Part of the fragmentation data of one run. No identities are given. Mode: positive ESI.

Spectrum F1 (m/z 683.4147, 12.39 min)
strong (>30%): 150.126 158.965 177.109 209.036 215.157 226.952 246.085 256.964 275.018 299.898 300.270 348.294 356.069 498.910 537.582 586.599 593.381 604.486 613.340 614.339 618.412 681.386

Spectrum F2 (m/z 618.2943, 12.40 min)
strong (>30%): 315.058 317.057 333.069 335.066 521.225 577.285
medium (5-30%): 226.950 299.025 316.059 318.060 334.072 336.068 522.227 523.224 524.228 562.251 563.249 578.289 579.285 580.294 615.342 616.586

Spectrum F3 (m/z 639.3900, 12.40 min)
strong (>30%): 129.993 149.100 158.964 158.986 216.924 226.950 227.953 236.101 282.317 304.996 306.137 311.291 336.918 365.185 459.286 471.929 557.273 570.309 591.328 595.480 599.837 637.308

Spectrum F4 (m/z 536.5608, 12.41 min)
strong (>30%): 108.083 129.989 158.964 251.128 256.264 265.964 284.296 285.300 336.927 340.346 492.557 534.302 534.499
medium (5-30%): 132.985 238.253 310.338 318.789 334.953 438.459 471.277 481.808 497.241

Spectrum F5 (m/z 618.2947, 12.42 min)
strong (>30%): 315.058 317.054 333.069 335.069 521.222 523.222 577.287 578.291 579.284
medium (5-30%): 299.024 316.061 318.055 334.072 522.227 524.227 562.249 580.290
weak (<5%): 254.059 301.025 336.070 564.265 616.356

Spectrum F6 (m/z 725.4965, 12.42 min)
strong (>30%): 121.060 158.963 226.951 362.928 469.267 498.318 657.375 685.440 686.441
medium (5-30%): 125.062 138.103 146.979 216.930 275.111 313.271 314.273 356.168 430.910 469.934 705.470 723.493 723.906

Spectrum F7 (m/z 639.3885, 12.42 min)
strong (>30%): 185.082 223.061 224.150 226.951 265.962 282.338 301.217 371.151 387.288 401.316 496.505 500.918 504.958 567.464 569.313 569.386 575.127 607.407 636.551 637.404 637.490 637.887

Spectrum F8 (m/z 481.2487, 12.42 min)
strong (>30%): 208.941 226.960 230.252 242.279 243.116 243.942 259.283 276.149 277.961 310.348 315.022 341.998 398.976 413.306 419.267 436.316 441.300 465.497 478.320 478.543 479.224 479.274

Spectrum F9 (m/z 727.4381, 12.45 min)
strong (>30%): 226.954 430.922 458.944 555.887 657.367 658.374 685.429 686.441 687.434 688.440 725.427 725.517
medium (5-30%): 122.095 166.098 270.990 311.249 391.280 446.230 514.237 662.442 672.362 725.636

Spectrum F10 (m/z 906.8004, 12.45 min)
strong (>30%): 226.951 430.911 903.566 904.566
medium (5-30%): 168.955 265.966 294.936 306.917 362.926 364.934 469.915 494.572 498.909 566.881 606.302 634.878 703.855 727.409 770.849 785.156 837.456 839.470

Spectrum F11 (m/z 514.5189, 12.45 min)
strong (>30%): 129.990 158.961 212.114 226.951 243.842 271.160 308.806 323.133 362.928 382.095 403.159 427.200 444.456 465.770 489.803 511.281 511.571 512.019 512.240 512.294 512.516 512.827

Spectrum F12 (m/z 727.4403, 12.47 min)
strong (>30%): 200.949 226.954 320.855 685.435 686.431 725.510
medium (5-30%): 158.964 216.933 362.940 393.219 446.247 456.798 485.250 494.571 535.810 544.218 556.863 608.455 657.353 665.039 687.448 725.433

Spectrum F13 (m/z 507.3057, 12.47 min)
strong (>30%): 226.954 242.281 270.312 294.958 371.180 437.234 438.237 504.505 505.297 505.523
medium (5-30%): 107.973 163.143 184.111 261.134 341.231 445.259 474.803 475.471 485.281 491.509 492.577 505.251

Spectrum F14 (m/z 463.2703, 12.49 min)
strong (>30%): 105.036 158.967 226.950 242.284 257.064 286.840 393.214 460.795 461.283
medium (5-30%): 112.042 200.975 227.953 272.116 281.169 394.212 430.925 452.290 460.265 460.316 461.231

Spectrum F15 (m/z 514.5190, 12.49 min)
strong (>30%): 226.932 226.950 235.121 243.941 318.830 320.877 377.102 378.901 444.458
medium (5-30%): 180.112 265.967 275.108 318.798 320.970 345.133 445.468 447.162 471.797 479.278 481.280 489.813 511.575

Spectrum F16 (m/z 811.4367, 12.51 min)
strong (>30%): 811.435
medium (5-30%): 226.945 535.249 555.211 583.237 584.238 585.241 809.533 809.690
weak (<5%): 150.125 265.950 414.248 430.893 469.918 537.897 540.886 556.196 558.197 566.859 609.878 673.864 808.086

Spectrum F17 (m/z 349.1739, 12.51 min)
strong (>30%): 349.174
medium (5-30%): 188.121 285.051 347.121 347.152
weak (<5%): 216.915 283.166 330.040

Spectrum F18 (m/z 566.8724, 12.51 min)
strong (>30%): 158.960 226.945 362.916 430.904
medium (5-30%): 90.971 227.950 294.932 352.344 360.894 363.935 429.144 435.288 497.393 498.385 523.568 523.769 536.550 563.341 563.419 564.599 564.856 565.316

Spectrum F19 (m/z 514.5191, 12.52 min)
strong (>30%): 514.518
medium (5-30%): 226.950 245.102 254.268 264.956 308.274 313.936 318.195 362.927 379.227 389.095 430.894 444.440 445.452 469.907 471.783 481.247 511.540 512.262 512.306 512.510 512.555

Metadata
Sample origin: Cyanobacteria
Acquired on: maXis
Preparation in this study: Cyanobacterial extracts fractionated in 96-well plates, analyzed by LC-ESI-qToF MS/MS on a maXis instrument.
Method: LC-ESI-qToF MS/MS, maXis
Dataset: Cyanobacteria
Accession: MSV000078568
